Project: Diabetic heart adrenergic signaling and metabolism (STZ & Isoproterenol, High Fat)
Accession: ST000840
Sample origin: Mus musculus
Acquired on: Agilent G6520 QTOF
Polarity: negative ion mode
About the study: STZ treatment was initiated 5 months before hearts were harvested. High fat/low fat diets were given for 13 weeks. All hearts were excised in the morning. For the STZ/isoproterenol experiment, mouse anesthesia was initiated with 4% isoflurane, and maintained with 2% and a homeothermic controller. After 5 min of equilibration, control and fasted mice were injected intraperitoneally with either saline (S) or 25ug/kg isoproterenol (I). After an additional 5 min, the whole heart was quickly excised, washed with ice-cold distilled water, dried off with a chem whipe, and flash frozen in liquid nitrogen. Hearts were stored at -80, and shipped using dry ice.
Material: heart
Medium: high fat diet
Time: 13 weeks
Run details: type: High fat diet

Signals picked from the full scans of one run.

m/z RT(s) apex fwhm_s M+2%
744.532 1988 1.3e3 182 -
407.144 1989 1.4e3 169 -
854.551 1989 9.5e2 20 -
807.468 1990 9.6e2 34 -
806.466 1991 1.1e3 8 -
804.453 1992 2.1e3 79 -
479.160 1992 1.3e3 66 -
767.511 1992 1.1e3 41 -
654.533 1993 8.8e2 28 -
232.992 1996 9.2e2 19 -
885.524 2000 2.0e3 74 -
329.246 2000 1.1e3 15 -
732.505 2000 1.1e3 15 -
745.463 2001 1.3e3 41 -
247.038 2002 9.0e2 37 -
767.503 2003 9.9e2 7 -
830.472 2004 1.5e3 69 -
465.119 2005 1.1e3 9 -
329.242 2005 1.1e3 6 -
612.495 2005 9.5e2 88 -
620.577 2006 8.7e2 31 -
767.512 2006 8.5e2 4 -
327.222 2007 2.0e3 93 -
806.456 2007 1.3e3 15 -
823.532 2007 1.1e3 52 -
831.477 2007 8.5e2 69 -
745.457 2009 1.1e3 7 -
391.275 2010 8.9e2 56 -
120.034 2010 8.9e2 13 -
592.351 2013 8.5e2 7 -
465.122 2014 1.2e3 8 -
479.161 2014 1.2e3 64 -
359.106 2015 8.6e2 35 -
701.482 2016 1.1e3 67 -
753.460 2016 8.6e2 30 -
767.515 2017 8.6e2 8 -
716.494 2018 9.9e2 43 -
284.256 2019 1.2e3 59 -
227.193 2019 8.6e2 30 -
770.526 2020 1.1e3 22 -
854.555 2020 1.1e3 61 -
329.242 2021 1.3e3 28 -
991.924 2021 8.8e2 16 -
830.463 2022 1.1e3 11 -
271.090 2022 9.9e2 64 -
232.991 2022 9.2e2 21 -
742.510 2022 8.6e2 15 -
280.226 2023 4.0e3 112 -
759.540 2023 1.2e3 55 -
732.493 2023 1.0e3 16 -
778.518 2024 1.6e3 29 -
759.548 2024 1.1e3 14 -
675.495 2025 2.3e3 83 -
177.035 2026 1.1e3 19 -
804.454 2026 1.0e3 5 -
867.542 2028 1.0e3 36 -
465.120 2028 1.3e3 27 -
756.471 2029 8.5e2 59 -
651.456 2030 2.3e3 80 47
732.487 2030 1.2e3 33 -
745.463 2031 1.6e3 14 -
938.969 2031 9.1e2 39 -
620.576 2032 1.0e3 36 -
778.516 2033 1.7e3 33 -
676.502 2034 8.9e2 64 -
247.042 2036 1.0e3 9 -
798.509 2036 8.9e2 31 -
809.560 2038 2.0e3 183 -
359.106 2038 1.0e3 41 -
233.036 2038 9.7e2 20 -
753.467 2038 9.6e2 11 -
758.535 2039 1.6e3 17 -
728.508 2039 1.1e3 42 -
248.964 2039 1.0e3 35 -
289.049 2039 9.4e2 77 -
670.564 2039 9.0e2 31 -
754.498 2039 8.4e2 22 -
867.545 2040 8.7e2 16 -
779.518 2040 8.5e2 23 -
840.548 2041 3.2e3 176 -
781.477 2041 1.2e3 23 -
741.503 2044 3.7e3 48 -
866.542 2044 1.7e3 87 -
631.525 2045 1.0e3 85 -
806.486 2046 1.2e3 6 -
275.097 2046 8.9e2 46 -
745.460 2047 1.4e3 30 -
797.519 2047 9.1e2 18 -
282.242 2048 1.7e3 142 -
653.457 2051 9.5e2 33 -
834.515 2052 1.0e3 32 -
329.238 2053 1.2e3 14 -
303.222 2054 1.2e3 45 -
247.037 2054 1.2e3 21 -
842.534 2056 1.1e3 73 -
329.243 2057 1.3e3 11 -
807.468 2057 9.1e2 23 -
652.567 2058 1.0e3 104 -
309.215 2058 9.3e2 7 -
198.947 2058 8.6e2 43 -
233.033 2058 8.5e2 10 -
652.463 2059 9.8e2 27 -
232.993 2059 8.6e2 25 -
303.224 2061 1.1e3 8 -
781.486 2061 1.0e3 6 -
866.554 2063 1.1e3 11 -
284.257 2063 8.8e2 43 -
806.475 2064 1.3e3 17 -
824.531 2064 1.0e3 32 -
889.555 2064 1.0e3 42 -
753.484 2064 8.8e2 17 -
782.482 2067 9.0e2 105 -
655.541 2067 8.7e2 48 -
277.206 2067 8.7e2 49 -
675.480 2068 1.4e3 23 -
849.564 2069 1.2e3 18 -
781.483 2069 9.5e2 7 -
758.505 2070 1.0e3 11 -
806.490 2071 1.5e3 18 -
755.492 2071 9.9e2 21 -
465.117 2072 1.0e3 19 -
841.554 2072 9.6e2 18 -
824.538 2073 1.0e3 16 -
701.484 2074 9.7e2 44 -
880.557 2074 9.3e2 10 -
817.549 2080 1.4e3 29 -
309.212 2080 1.2e3 40 -
806.474 2080 1.1e3 7 -
786.556 2085 8.5e2 16 -
758.494 2087 1.3e3 20 -
995.980 2087 8.4e2 23 -
289.047 2088 1.0e3 34 -
684.582 2090 1.0e3 10 -
271.093 2090 9.8e2 7 -
824.531 2090 8.9e2 11 -
465.116 2093 1.1e3 7 -
781.493 2093 8.6e2 14 -
